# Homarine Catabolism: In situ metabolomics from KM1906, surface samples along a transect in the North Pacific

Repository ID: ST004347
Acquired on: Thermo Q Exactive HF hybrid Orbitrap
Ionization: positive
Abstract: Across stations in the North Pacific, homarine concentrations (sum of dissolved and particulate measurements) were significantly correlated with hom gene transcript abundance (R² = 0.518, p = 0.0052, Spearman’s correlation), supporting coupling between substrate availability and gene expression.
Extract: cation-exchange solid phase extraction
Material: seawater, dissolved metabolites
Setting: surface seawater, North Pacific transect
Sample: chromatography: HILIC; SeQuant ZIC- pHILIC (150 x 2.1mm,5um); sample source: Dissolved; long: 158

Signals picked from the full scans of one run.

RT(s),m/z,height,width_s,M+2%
1297,159.149,1.6e4,31,-
1298,522.825,2.2e4,19,-
1298,335.979,1.7e4,22,-
1298,209.154,1.7e4,7,-
1298,102.034,1.5e4,7,-
1300,230.140,1.7e4,26,-
1300,122.097,1.7e4,49,-
1300,462.147,1.6e4,19,-
1301,212.212,2.1e4,20,-
1301,158.118,1.7e4,28,-
1301,127.112,1.5e4,10,-
1302,108.081,1.7e4,41,-
1303,266.915,1.7e4,19,-
1303,129.091,1.7e4,12,-
1303,447.926,1.6e4,11,-
1304,178.903,1.6e4,15,-
1304,73.040,1.6e4,20,-
1304,111.081,1.6e4,5,-
1305,136.950,7.4e4,68,-
1305,303.903,1.7e4,20,-
1305,125.091,1.7e4,22,-
1305,279.903,1.5e4,40,-
1306,492.324,1.8e4,42,-
1306,128.093,1.6e4,25,-
1308,61.049,1.7e4,11,-
1310,171.102,1.8e4,89,-
1310,343.896,1.7e4,7,-
1310,298.910,1.7e4,7,-
1315,462.147,1.8e4,10,-
1316,153.091,2.5e4,59,-
1316,108.081,2.0e4,8,-
1316,334.090,1.8e4,7,-
1317,77.039,5.5e4,43,-
1317,199.054,3.9e4,6,-
1317,148.112,1.8e4,22,-
1318,229.073,7.1e4,351,-
